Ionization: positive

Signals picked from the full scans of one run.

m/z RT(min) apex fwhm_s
525.111 4.91 1.4e1 3
301.063 4.92 6.2e1 3
130.013 4.93 2.1e1 4
851.178 4.93 2.0e1 4
569.156 4.93 1.5e1 4
319.033 4.94 2.5e1 5
154.992 4.94 1.9e1 9
712.199 4.95 2.8e1 5
624.230 4.96 1.9e1 4
355.104 4.97 6.6e1 4
141.964 4.97 3.3e1 5
597.145 4.97 3.1e1 5
624.245 4.97 2.0e1 6
347.058 4.99 7.1e1 3
128.955 4.99 4.9e1 24
596.140 4.99 4.7e1 2
594.243 5.00 4.1e1 4
510.195 5.01 4.7e1 4
111.988 5.02 1.8e1 5
734.059 5.03 1.4e1 4
801.168 5.04 5.8e1 4
594.225 5.04 5.7e1 14
158.003 5.05 3.3e1 11
702.126 5.05 2.3e1 2
704.209 5.05 1.4e1 3
655.140 5.06 7.3e1 4
589.159 5.06 5.2e1 3
331.069 5.06 3.2e1 3
130.011 5.06 1.5e1 7
559.142 5.07 3.2e1 2
311.116 5.07 1.8e1 2
130.970 5.07 5.3e1 28
596.256 5.07 3.5e1 4
110.022 5.07 1.6e1 20
509.095 5.08 5.3e1 4
158.007 5.08 2.9e1 6
130.015 5.09 1.4e1 7
579.120 5.11 7.0e1 4
111.023 5.11 3.8e1 53
186.956 5.11 3.1e1 7
552.223 5.12 4.0e1 4
533.137 5.12 1.8e1 5
551.146 5.13 3.6e1 3
757.149 5.13 1.3e1 4
788.134 5.14 2.7e1 4
128.953 5.15 3.9e1 4
115.972 5.15 1.4e1 4
519.190 5.16 1.7e1 4
655.137 5.18 4.2e1 3
588.288 5.18 3.6e1 3
158.005 5.18 3.1e1 13
130.971 5.19 5.2e1 14
102.020 5.19 1.7e1 7
509.116 5.20 1.7e1 4
503.161 5.21 5.2e1 4
433.087 5.21 5.2e1 4
111.989 5.22 2.0e1 10
209.152 5.23 5.5e1 4
191.144 5.23 3.6e1 3
141.965 5.23 3.5e1 7
777.177 5.23 1.7e1 5
355.088 5.23 3.6e1 3
235.012 5.23 1.6e1 3
401.140 5.24 3.9e1 7
105.036 5.24 3.4e1 3
123.049 5.24 2.6e1 3
288.996 5.24 1.6e1 3
843.109 5.26 2.0e1 5
149.036 5.27 3.4e1 3
1351.200 5.28 4.5e1 3
128.953 5.28 4.1e1 2
1531.162 5.29 5.9e1 3
1040.101 5.29 4.9e1 4
1007.141 5.29 3.5e1 4
522.217 5.30 6.5e1 6
546.005 5.30 2.4e1 5
758.155 5.30 2.2e1 4
605.043 5.30 2.0e1 3
589.046 5.31 2.8e1 4
1008.114 5.31 1.9e1 4
508.087 5.31 1.9e1 3
351.058 5.34 4.3e1 3
799.114 5.34 2.3e1 4
877.130 5.34 1.4e1 4
948.396 5.34 2.0e1 4
409.137 5.35 4.9e1 3
763.337 5.35 4.3e1 2
137.099 5.35 3.9e1 3
817.346 5.35 1.6e1 2
195.136 5.36 4.2e1 2
130.009 5.37 1.7e1 4
783.325 5.38 1.6e1 4
128.958 5.39 4.8e1 3
815.129 5.39 1.9e1 3
112.022 5.39 1.7e1 6
835.191 5.40 4.9e1 3
111.991 5.40 1.9e1 2
102.018 5.40 2.5e1 13
347.057 5.40 1.7e1 3
520.202 5.42 3.2e1 9
